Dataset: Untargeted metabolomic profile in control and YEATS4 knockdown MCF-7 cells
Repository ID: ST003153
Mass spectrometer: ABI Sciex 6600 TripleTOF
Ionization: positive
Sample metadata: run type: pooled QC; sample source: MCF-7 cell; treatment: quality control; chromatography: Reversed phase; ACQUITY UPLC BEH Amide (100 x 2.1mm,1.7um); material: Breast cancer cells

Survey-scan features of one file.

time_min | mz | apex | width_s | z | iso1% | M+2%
0.36 | 265.014 | 1.6e4 | 23 | - | - | -
0.36 | 473.975 | 7.9e3 | 2 | 1 | 5 | -
0.36 | 696.954 | 1.7e3 | 2 | - | - | -
0.37 | 694.165 | 1.8e3 | 2 | - | - | -
0.40 | 383.382 | 5.9e3 | 2 | - | - | -
0.40 | 610.267 | 4.1e3 | 6 | - | - | -
0.40 | 611.268 | 2.6e3 | 6 | - | - | -
0.40 | 208.196 | 2.4e3 | 6 | 1 | 16 | -
0.41 | 251.021 | 1.4e4 | 5 | - | - | -
0.41 | 431.152 | 6.1e3 | 2 | - | - | -
0.41 | 130.081 | 2.9e3 | 6 | - | - | -
0.41 | 319.324 | 2.2e3 | 3 | - | - | -
0.41 | 684.295 | 1.9e3 | 6 | 1 | 65 | 51
0.41 | 247.126 | 1.8e3 | 6 | 1 | 23 | -
0.42 | 265.038 | 1.2e4 | 6 | - | - | -
0.42 | 224.005 | 3.4e3 | 6 | - | - | -
0.42 | 474.021 | 2.8e3 | 4 | - | - | -
0.42 | 380.389 | 2.1e3 | 3 | - | - | -
0.42 | 363.358 | 1.7e3 | 3 | - | - | -
0.42 | 241.034 | 1.6e3 | 6 | - | - | -
0.44 | 123.070 | 1.1e4 | 6 | - | - | -
0.44 | 383.146 | 6.8e3 | 3 | - | - | -
0.44 | 74.069 | 3.1e3 | 6 | - | - | -
0.44 | 327.052 | 1.8e3 | 6 | 1 | 13 | 101
0.45 | 100.088 | 3.6e3 | 6 | - | - | -
0.45 | 310.242 | 3.3e3 | 6 | - | - | -
0.45 | 217.135 | 3.0e3 | 6 | 1 | 16 | -
0.45 | 424.420 | 2.3e3 | 3 | - | - | -
0.45 | 84.054 | 2.1e3 | 6 | - | - | -
0.45 | 88.086 | 2.0e3 | 6 | - | - | -
0.45 | 119.049 | 1.5e3 | 6 | - | - | -
0.46 | 307.198 | 1.3e4 | 2 | - | - | -
0.46 | 385.325 | 4.5e3 | 4 | 1 | 27 | -
0.46 | 649.607 | 3.7e3 | 4 | - | - | -
0.46 | 621.574 | 2.1e3 | 3 | - | - | -
0.46 | 124.102 | 1.9e3 | 6 | - | - | -
0.47 | 805.662 | 1.4e4 | 4 | 1 | 44 | 27
0.47 | 729.620 | 1.4e4 | 3 | 1 | 40 | -
0.47 | 779.642 | 8.6e3 | 3 | 1 | 43 | 29
0.47 | 803.647 | 8.1e3 | 4 | 1 | 47 | -
0.47 | 757.655 | 5.4e3 | 3 | 1 | 41 | 24
0.47 | 703.599 | 5.3e3 | 3 | - | - | -
0.47 | 777.627 | 5.2e3 | 3 | - | - | -
0.47 | 731.633 | 4.3e3 | 3 | 1 | 40 | -
0.47 | 623.588 | 2.8e3 | 4 | - | - | -
0.47 | 651.624 | 2.8e3 | 4 | 1 | 52 | -
0.47 | 755.637 | 2.7e3 | 3 | 1 | 48 | -
0.47 | 833.696 | 2.3e3 | 4 | 1 | 53 | 25
0.47 | 468.452 | 1.7e3 | 3 | - | - | -
0.47 | 788.634 | 1.6e3 | 4 | 1 | 64 | -
0.48 | 648.553 | 3.8e3 | 4 | - | - | -
0.48 | 641.601 | 3.0e3 | 4 | - | - | -
0.48 | 643.616 | 2.7e3 | 4 | - | - | -
0.48 | 515.482 | 2.6e3 | 6 | 1 | 40 | -
0.48 | 666.554 | 2.3e3 | 4 | - | - | -
0.48 | 798.618 | 2.3e3 | 2 | 1 | 52 | -
0.48 | 419.370 | 1.6e3 | 9 | - | - | -
0.52 | 367.350 | 9.2e3 | 5 | - | - | -
0.54 | 421.333 | 1.5e4 | 3 | 1 | 39 | -
0.54 | 392.099 | 1.4e4 | 2 | - | - | -
0.54 | 375.125 | 1.2e4 | 2 | - | - | -
0.54 | 211.178 | 9.3e3 | 2 | - | - | -
0.54 | 191.150 | 8.8e3 | 2 | - | - | -
0.54 | 193.166 | 8.8e3 | 5 | - | - | -
0.54 | 208.177 | 8.4e3 | 4 | - | - | -
0.54 | 775.534 | 8.4e3 | 3 | - | - | -
0.54 | 227.172 | 7.5e3 | 2 | - | - | -
0.54 | 175.154 | 5.6e3 | 3 | - | - | -
0.54 | 511.333 | 5.5e3 | 2 | 1 | 39 | -
0.54 | 198.191 | 5.3e3 | 2 | - | - | -
0.54 | 163.154 | 4.8e3 | 4 | - | - | -
0.54 | 322.332 | 4.6e3 | 2 | - | - | -
0.54 | 292.213 | 4.0e3 | 2 | - | - | -
0.54 | 303.319 | 3.6e3 | 2 | - | - | -
0.54 | 334.323 | 2.6e3 | 3 | - | - | -
0.54 | 561.333 | 2.4e3 | 3 | - | - | -
0.54 | 223.984 | 1.6e3 | 5 | - | - | -
0.54 | 95.087 | 1.6e3 | 3 | - | - | -
0.55 | 536.521 | 1.6e4 | 2 | - | - | -
0.55 | 417.353 | 7.7e3 | 3 | - | - | -
0.55 | 628.627 | 4.4e3 | 3 | 1 | 27 | -
0.55 | 354.349 | 4.4e3 | 4 | - | - | -
0.55 | 630.643 | 3.3e3 | 3 | 1 | 37 | -
0.55 | 250.187 | 2.8e3 | 5 | - | - | -
0.55 | 83.012 | 2.6e3 | 20 | - | - | -
0.55 | 642.608 | 2.6e3 | 5 | - | - | -
0.55 | 411.378 | 2.6e3 | 5 | - | - | -
0.55 | 308.305 | 2.5e3 | 3 | - | - | -
0.55 | 670.636 | 2.3e3 | 5 | - | - | -
0.55 | 668.627 | 2.2e3 | 6 | - | - | -
0.55 | 149.136 | 2.0e3 | 3 | - | - | -
0.55 | 158.158 | 2.0e3 | 3 | - | - | -
0.55 | 624.594 | 2.0e3 | 7 | - | - | -
0.55 | 672.649 | 1.6e3 | 5 | - | - | -
0.55 | 381.330 | 1.6e3 | 5 | - | - | -
0.56 | 512.524 | 1.5e4 | 3 | 1 | 27 | -
0.56 | 484.490 | 1.0e4 | 2 | - | - | -
0.56 | 526.540 | 9.4e3 | 3 | 1 | 42 | -
0.56 | 510.507 | 8.7e3 | 3 | 1 | 46 | -
0.56 | 217.115 | 8.3e3 | 3 | - | - | -
0.56 | 463.345 | 6.6e3 | 3 | - | - | -
0.56 | 352.334 | 6.0e3 | 3 | - | - | -
0.56 | 506.514 | 3.8e3 | 2 | - | - | -
0.56 | 479.369 | 3.4e3 | 3 | - | - | -
0.56 | 464.354 | 3.0e3 | 3 | - | - | -
0.56 | 646.635 | 2.6e3 | 6 | 1 | 62 | -
0.56 | 566.571 | 2.5e3 | 4 | - | - | -
0.56 | 329.017 | 2.1e3 | 16 | - | - | -
0.56 | 441.386 | 2.1e3 | 3 | - | - | -
0.56 | 272.979 | 1.8e3 | 3 | - | - | -
0.56 | 648.651 | 1.8e3 | 4 | - | - | -
0.56 | 350.318 | 1.8e3 | 4 | - | - | -
0.56 | 686.230 | 1.8e3 | 12 | - | - | -
0.57 | 568.591 | 1.0e4 | 4 | 1 | 56 | 12
0.57 | 536.186 | 8.1e3 | 7 | 1 | 51 | 58
0.57 | 250.996 | 6.4e3 | 5 | - | - | -
0.57 | 610.208 | 5.2e3 | 14 | 1 | 52 | 43
0.57 | 314.317 | 5.1e3 | 3 | - | - | -
0.57 | 424.380 | 3.7e3 | 4 | - | - | -
0.57 | 554.573 | 3.1e3 | 3 | - | - | -
0.57 | 475.157 | 2.7e3 | 3 | - | - | -
0.58 | 286.285 | 1.2e4 | 6 | 1 | 18 | -
0.58 | 341.319 | 2.8e3 | 3 | - | - | -
0.58 | 684.230 | 2.3e3 | 7 | - | - | -
0.58 | 107.088 | 2.1e3 | 3 | - | - | -
0.59 | 211.176 | 1.6e4 | 3 | - | - | -
0.59 | 193.165 | 1.2e4 | 3 | - | - | -
0.59 | 175.152 | 7.4e3 | 3 | - | - | -
0.59 | 556.550 | 4.5e3 | 3 | 1 | 36 | -
0.59 | 468.407 | 3.5e3 | 3 | - | - | -
0.59 | 413.956 | 3.2e3 | 2 | - | - | -
0.59 | 129.058 | 1.6e3 | 5 | - | - | -
0.60 | 924.576 | 1.6e4 | 3 | 1 | 47 | -
0.60 | 171.154 | 1.3e4 | 2 | - | - | -
0.60 | 105.073 | 1.1e4 | 3 | - | - | -
0.60 | 695.529 | 9.4e3 | 2 | 1 | 47 | -
0.60 | 207.167 | 9.1e3 | 3 | - | - | -
0.60 | 905.512 | 8.6e3 | 4 | 1 | 55 | 33
0.60 | 940.572 | 7.8e3 | 3 | 1 | 58 | -
0.60 | 267.131 | 6.8e3 | 2 | - | - | -
0.60 | 922.561 | 6.1e3 | 3 | 1 | 51 | -
0.60 | 865.538 | 5.9e3 | 4 | - | - | -
0.60 | 369.351 | 3.6e3 | 3 | - | - | -
0.61 | 546.422 | 1.4e4 | 3 | - | - | -
0.61 | 377.319 | 1.4e4 | 3 | 1 | 25 | -
0.61 | 862.594 | 1.3e4 | 3 | 1 | 59 | -
0.61 | 888.607 | 1.2e4 | 3 | - | - | -
0.61 | 391.334 | 9.7e3 | 4 | 1 | 25 | -
0.61 | 897.604 | 7.1e3 | 3 | 1 | 53 | -
0.61 | 914.629 | 5.9e3 | 3 | 1 | 70 | -
0.61 | 872.588 | 5.3e3 | 4 | 1 | 51 | -
0.61 | 938.554 | 4.3e3 | 3 | - | - | -
0.61 | 919.592 | 4.1e3 | 3 | 1 | 56 | 44
0.61 | 902.590 | 3.7e3 | 3 | 1 | 59 | -
0.61 | 1002.618 | 3.5e3 | 3 | - | - | -
0.61 | 858.559 | 3.4e3 | 3 | - | - | -
0.61 | 900.578 | 3.4e3 | 3 | 1 | 55 | -
0.61 | 697.544 | 3.0e3 | 3 | - | - | -
0.61 | 539.298 | 2.9e3 | 5 | 1 | 48 | -
0.61 | 271.251 | 2.9e3 | 3 | - | - | -
0.61 | 874.604 | 2.8e3 | 3 | - | - | -
0.61 | 928.606 | 2.7e3 | 4 | - | - | -
0.61 | 383.273 | 2.5e3 | 7 | - | - | -
0.61 | 916.571 | 2.4e3 | 3 | - | - | -
0.61 | 413.320 | 2.2e3 | 5 | - | - | -
0.61 | 380.337 | 2.1e3 | 3 | - | - | -
0.61 | 1004.625 | 1.7e3 | 3 | - | - | -
0.62 | 847.583 | 9.3e3 | 3 | 1 | 59 | -
0.62 | 864.607 | 7.7e3 | 3 | - | - | -
0.62 | 893.567 | 7.0e3 | 3 | - | - | -
0.62 | 827.561 | 5.4e3 | 4 | - | - | -
0.62 | 841.534 | 4.9e3 | 4 | - | - | -
0.62 | 828.562 | 4.6e3 | 5 | - | - | -
0.62 | 122.099 | 4.6e3 | 3 | - | - | -
0.62 | 829.571 | 4.2e3 | 4 | - | - | -
0.62 | 349.286 | 3.0e3 | 4 | - | - | -
0.62 | 269.235 | 2.3e3 | 4 | - | - | -
0.62 | 918.587 | 2.2e3 | 4 | - | - | -
0.62 | 904.607 | 2.0e3 | 3 | - | - | -
0.62 | 855.582 | 2.0e3 | 6 | - | - | -
0.62 | 102.935 | 1.7e3 | 20 | - | - | -
0.63 | 894.586 | 1.2e4 | 4 | - | - | -
0.63 | 814.587 | 8.9e3 | 3 | - | - | -
0.63 | 808.549 | 3.4e3 | 3 | - | - | -
0.63 | 809.555 | 3.0e3 | 3 | - | - | -
0.63 | 896.597 | 2.9e3 | 3 | - | - | -
0.63 | 483.272 | 2.8e3 | 3 | - | - | -
0.63 | 521.286 | 2.5e3 | 4 | - | - | -
0.63 | 373.288 | 2.4e3 | 4 | - | - | -
0.63 | 856.599 | 2.4e3 | 3 | - | - | -
0.63 | 293.237 | 2.1e3 | 4 | - | - | -
0.63 | 557.310 | 1.8e3 | 4 | - | - | -
0.63 | 443.369 | 1.8e3 | 3 | - | - | -
0.63 | 177.169 | 1.8e3 | 3 | - | - | -
0.64 | 812.576 | 1.6e4 | 3 | 1 | 61 | -
0.64 | 801.540 | 1.4e4 | 3 | 1 | 49 | -
0.64 | 327.301 | 1.4e4 | 4 | - | - | -
0.64 | 831.530 | 1.2e4 | 4 | 1 | 48 | -
0.64 | 779.553 | 9.6e3 | 3 | 1 | 41 | -
0.64 | 776.527 | 9.5e3 | 3 | - | - | -
0.64 | 817.534 | 9.1e3 | 3 | 1 | 45 | -
0.64 | 815.518 | 8.4e3 | 3 | - | - | -
0.64 | 590.451 | 8.2e3 | 2 | - | - | -
0.64 | 806.574 | 7.6e3 | 4 | - | - | -
0.64 | 351.303 | 7.3e3 | 4 | 1 | 28 | -
0.64 | 475.301 | 5.4e3 | 4 | 1 | 31 | -
0.64 | 784.538 | 4.5e3 | 3 | - | - | -
0.64 | 834.555 | 3.9e3 | 4 | - | - | -
0.64 | 789.542 | 3.3e3 | 3 | - | - | -
0.64 | 121.105 | 1.7e3 | 4 | - | - | -
0.65 | 792.606 | 1.3e4 | 3 | - | - | -
0.65 | 299.270 | 9.7e3 | 3 | - | - | -
0.65 | 773.563 | 9.4e3 | 3 | 1 | 59 | -
0.65 | 109.105 | 8.4e3 | 3 | - | - | -
0.65 | 155.111 | 8.2e3 | 3 | - | - | -
0.65 | 790.593 | 8.2e3 | 3 | - | - | -
0.65 | 759.527 | 7.9e3 | 3 | - | - | -
0.65 | 309.254 | 7.6e3 | 3 | - | - | -
0.65 | 251.194 | 7.2e3 | 3 | - | - | -
0.65 | 227.172 | 6.8e3 | 3 | - | - | -
0.65 | 757.511 | 6.8e3 | 3 | - | - | -
0.65 | 767.516 | 6.4e3 | 3 | 1 | 49 | -
0.65 | 755.553 | 6.0e3 | 3 | 1 | 45 | -
0.65 | 762.553 | 5.2e3 | 3 | 1 | 71 | -
0.65 | 788.575 | 5.2e3 | 4 | - | - | -
0.65 | 753.541 | 4.0e3 | 3 | - | - | -
0.65 | 209.160 | 4.0e3 | 3 | - | - | -
0.65 | 772.551 | 3.5e3 | 3 | - | - | -
0.65 | 781.562 | 3.3e3 | 4 | - | - | -
0.65 | 265.261 | 2.3e3 | 3 | - | - | -
0.65 | 184.067 | 2.3e3 | 3 | - | - | -
0.65 | 680.580 | 2.1e3 | 4 | - | - | -
0.66 | 711.526 | 1.5e4 | 3 | 1 | 40 | 22
0.66 | 769.530 | 1.4e4 | 3 | - | - | -
0.66 | 283.238 | 1.2e4 | 3 | - | - | -
0.66 | 739.557 | 1.1e4 | 3 | 1 | 44 | -
0.66 | 729.538 | 1.0e4 | 3 | - | - | -
0.66 | 634.480 | 8.3e3 | 3 | - | - | -
0.66 | 737.544 | 7.3e3 | 3 | - | - | -
0.66 | 736.545 | 6.3e3 | 2 | - | - | -
0.66 | 745.532 | 4.7e3 | 3 | - | - | -
0.66 | 761.536 | 3.8e3 | 3 | - | - | -
0.66 | 173.077 | 3.7e3 | 3 | - | - | -
0.66 | 727.523 | 2.8e3 | 3 | 1 | 49 | -
0.66 | 746.561 | 2.4e3 | 5 | - | - | -
0.66 | 703.519 | 2.4e3 | 3 | - | - | -
0.66 | 710.516 | 2.2e3 | 5 | - | - | -
0.66 | 882.607 | 1.8e3 | 7 | - | - | -
0.68 | 485.377 | 1.2e4 | 3 | 1 | 29 | -
0.68 | 243.192 | 8.4e3 | 3 | - | - | -
0.68 | 721.534 | 5.7e3 | 4 | - | - | -
0.68 | 107.052 | 4.5e3 | 3 | - | - | -
0.68 | 685.507 | 3.4e3 | 3 | - | - | -
0.68 | 683.493 | 3.3e3 | 3 | - | - | -
0.68 | 709.508 | 3.0e3 | 3 | - | - | -
0.68 | 377.278 | 2.0e3 | 6 | - | - | -
0.68 | 704.518 | 2.0e3 | 7 | - | - | -
0.69 | 354.292 | 1.6e4 | 3 | 1 | 33 | -
0.69 | 175.092 | 1.0e4 | 3 | 1 | 16 | -
0.69 | 678.505 | 5.3e3 | 2 | - | - | -
0.69 | 643.435 | 4.3e3 | 3 | - | - | -
0.69 | 360.269 | 3.4e3 | 3 | - | - | -
0.69 | 158.064 | 2.4e3 | 3 | - | - | -
0.69 | 371.330 | 2.3e3 | 16 | - | - | -
0.69 | 327.021 | 1.9e3 | 16 | - | - | -
0.69 | 391.301 | 1.9e3 | 5 | - | - | -
0.70 | 172.139 | 1.5e4 | 3 | - | - | -
0.70 | 308.307 | 1.0e4 | 3 | - | - | -
0.70 | 123.058 | 8.1e3 | 7 | - | - | -
0.70 | 132.048 | 4.8e3 | 3 | - | - | -
0.70 | 809.581 | 4.6e3 | 3 | - | - | -
0.70 | 282.291 | 4.5e3 | 3 | - | - | -
0.70 | 808.582 | 4.4e3 | 5 | - | - | -
0.70 | 332.329 | 4.2e3 | 2 | - | - | -
0.70 | 433.350 | 4.1e3 | 3 | - | - | -
0.70 | 265.013 | 4.0e3 | 6 | - | - | -
0.70 | 156.144 | 3.7e3 | 2 | - | - | -
0.70 | 157.081 | 3.6e3 | 4 | - | - | -
0.70 | 167.039 | 3.4e3 | 2 | - | - | -
0.70 | 783.560 | 2.9e3 | 3 | - | - | -
0.70 | 782.569 | 2.6e3 | 6 | - | - | -
0.70 | 677.581 | 1.6e3 | 7 | - | - | -
0.70 | 144.085 | 1.5e3 | 5 | - | - | -
0.71 | 761.579 | 6.0e3 | 3 | - | - | -
0.71 | 186.118 | 5.1e3 | 2 | - | - | -
0.71 | 86.099 | 3.8e3 | 2 | - | - | -
0.71 | 419.272 | 3.6e3 | 5 | - | - | -
0.71 | 280.274 | 3.2e3 | 5 | - | - | -
0.71 | 733.549 | 3.2e3 | 4 | - | - | -
0.71 | 758.567 | 3.2e3 | 3 | - | - | -
0.71 | 881.560 | 1.7e3 | 4 | - | - | -
0.71 | 117.093 | 1.6e3 | 5 | - | - | -
0.72 | 647.529 | 6.4e3 | 3 | 1 | 44 | -
0.72 | 221.173 | 4.8e3 | 2 | - | - | -
0.72 | 180.108 | 4.5e3 | 4 | - | - | -
0.72 | 673.544 | 4.1e3 | 2 | - | - | -
0.72 | 88.078 | 3.9e3 | 4 | - | - | -
0.72 | 815.594 | 3.6e3 | 2 | - | - | -
0.72 | 516.397 | 2.9e3 | 3 | - | - | -
0.72 | 611.528 | 2.8e3 | 4 | 1 | 41 | -
0.72 | 637.546 | 2.7e3 | 4 | - | - | -
0.72 | 174.084 | 2.4e3 | 5 | - | - | -
0.72 | 679.595 | 2.1e3 | 5 | - | - | -
0.72 | 441.323 | 2.0e3 | 4 | - | - | -
0.72 | 675.560 | 1.8e3 | 3 | - | - | -
0.72 | 635.531 | 1.7e3 | 3 | - | - | -
0.73 | 797.566 | 1.6e4 | 3 | - | - | -
0.73 | 621.515 | 1.4e4 | 4 | 1 | 44 | -
0.73 | 595.496 | 6.0e3 | 3 | 1 | 44 | -
0.73 | 475.301 | 3.4e3 | 4 | - | - | -
0.73 | 613.543 | 2.5e3 | 4 | 1 | 43 | -
0.73 | 631.591 | 1.7e3 | 4 | - | - | -
0.74 | 561.511 | 1.7e4 | 3 | 1 | 40 | -
0.74 | 535.494 | 1.5e4 | 3 | - | - | -
0.74 | 738.557 | 1.4e4 | 3 | - | - | -
0.74 | 769.532 | 1.4e4 | 3 | - | - | -
0.74 | 519.461 | 1.2e4 | 3 | - | - | -
0.74 | 747.550 | 1.1e4 | 3 | 1 | 46 | -
0.74 | 743.516 | 8.8e3 | 3 | - | - | -
0.74 | 571.495 | 8.0e3 | 4 | 1 | 35 | -
0.74 | 736.545 | 7.7e3 | 3 | 1 | 50 | -
0.74 | 721.529 | 7.5e3 | 3 | 1 | 48 | 29
0.74 | 598.515 | 7.2e3 | 8 | - | - | -
0.74 | 734.562 | 5.9e3 | 6 | 1 | 47 | -
0.74 | 100.079 | 4.8e3 | 7 | - | - | -
0.74 | 545.476 | 3.6e3 | 2 | - | - | -
0.74 | 587.527 | 3.5e3 | 3 | - | - | -
0.74 | 711.528 | 3.0e3 | 3 | - | - | -
0.74 | 778.591 | 2.7e3 | 4 | - | - | -
0.76 | 208.176 | 7.8e3 | 3 | - | - | -
0.76 | 81.046 | 3.1e3 | 3 | - | - | -
0.76 | 146.064 | 3.0e3 | 6 | - | - | -
0.77 | 175.093 | 1.3e4 | 2 | - | - | -
0.77 | 84.046 | 4.2e3 | 6 | - | - | -
0.77 | 111.059 | 2.5e3 | 6 | - | - | -
0.77 | 142.127 | 2.2e3 | 3 | - | - | -
0.77 | 328.227 | 2.1e3 | 3 | - | - | -
0.78 | 116.073 | 2.0e3 | 3 | - | - | -
0.79 | 854.603 | 6.9e3 | 5 | - | - | -
0.79 | 912.685 | 6.7e3 | 4 | 1 | 50 | -
0.79 | 910.669 | 5.4e3 | 3 | 1 | 46 | -
0.79 | 908.656 | 4.5e3 | 3 | 1 | 57 | -
0.79 | 938.702 | 3.2e3 | 3 | - | - | -
0.80 | 730.329 | 7.6e3 | 4 | - | - | -
0.80 | 802.566 | 6.0e3 | 6 | 1 | 67 | -
0.80 | 728.322 | 5.2e3 | 5 | 1 | 43 | -
0.80 | 859.639 | 4.4e3 | 5 | - | - | -
0.81 | 717.560 | 1.7e4 | 4 | - | - | -
0.81 | 700.519 | 1.5e4 | 4 | 1 | 34 | -
0.81 | 831.606 | 1.3e4 | 6 | - | - | -
0.81 | 714.536 | 1.3e4 | 4 | 1 | 38 | -
0.81 | 246.252 | 9.7e3 | 3 | 1 | 24 | -
0.81 | 800.649 | 9.4e3 | 7 | 1 | 57 | -
0.81 | 737.524 | 9.3e3 | 6 | - | - | -
0.81 | 856.617 | 7.4e3 | 5 | 1 | 59 | -
0.81 | 828.586 | 6.6e3 | 6 | 1 | 65 | -
0.81 | 882.642 | 5.4e3 | 4 | 1 | 47 | -
0.81 | 799.636 | 4.6e3 | 8 | - | - | -
0.81 | 846.636 | 4.6e3 | 4 | 1 | 43 | -
0.81 | 291.283 | 3.9e3 | 3 | - | - | -
0.81 | 724.519 | 2.8e3 | 4 | - | - | -
0.81 | 165.080 | 2.0e3 | 2 | - | - | -
0.81 | 328.336 | 2.0e3 | 6 | - | - | -
0.81 | 804.123 | 2.0e3 | 4 | - | - | -
0.81 | 666.528 | 1.6e3 | 4 | - | - | -
0.81 | 686.501 | 1.6e3 | 4 | - | - | -
0.81 | 698.509 | 1.6e3 | 5 | - | - | -
0.81 | 751.540 | 1.6e3 | 5 | - | - | -
0.82 | 795.608 | 1.5e4 | 8 | - | - | -
0.82 | 822.635 | 1.4e4 | 8 | 1 | 63 | -
0.82 | 820.619 | 1.4e4 | 8 | 1 | 68 | -
0.82 | 890.696 | 9.0e3 | 6 | 1 | 70 | -
0.82 | 888.681 | 8.2e3 | 5 | 1 | 81 | -
0.82 | 848.653 | 7.4e3 | 8 | - | - | -
0.82 | 850.666 | 6.5e3 | 7 | 1 | 43 | 28
0.82 | 842.607 | 4.0e3 | 6 | 1 | 55 | -
0.82 | 674.505 | 2.3e3 | 4 | - | - | -
0.82 | 844.616 | 2.2e3 | 5 | 1 | 56 | -
0.82 | 876.685 | 2.1e3 | 6 | - | - | -
0.82 | 716.363 | 1.7e3 | 4 | 1 | 72 | -
0.83 | 789.648 | 1.5e4 | 8 | - | - | -
0.83 | 818.598 | 7.7e3 | 7 | 1 | 59 | -
0.83 | 664.515 | 5.9e3 | 4 | - | - | -
0.83 | 662.503 | 4.3e3 | 5 | - | - | -
0.83 | 806.128 | 2.3e3 | 7 | - | - | -
0.83 | 877.686 | 1.8e3 | 3 | - | - | -
0.84 | 78.036 | 7.6e3 | 4 | - | - | -
0.84 | 818.606 | 6.9e3 | 10 | 1 | 65 | -
0.84 | 757.270 | 3.8e3 | 4 | - | - | -
0.84 | 96.046 | 3.0e3 | 3 | - | - | -
0.84 | 106.032 | 2.0e3 | 5 | - | - | -
0.85 | 798.633 | 1.3e4 | 8 | - | - | -
0.85 | 849.656 | 4.2e3 | 8 | - | - | -
0.85 | 169.138 | 1.9e3 | 6 | - | - | -
0.85 | 627.551 | 1.6e3 | 10 | - | - | -
0.86 | 650.502 | 4.1e3 | 37 | - | - | -
0.86 | 280.273 | 3.8e3 | 8 | - | - | -
0.87 | 195.128 | 1.1e4 | 5 | 1 | 10 | -
0.87 | 298.284 | 2.9e3 | 11 | - | - | -
0.89 | 376.274 | 2.2e3 | 11 | 1 | 34 | -
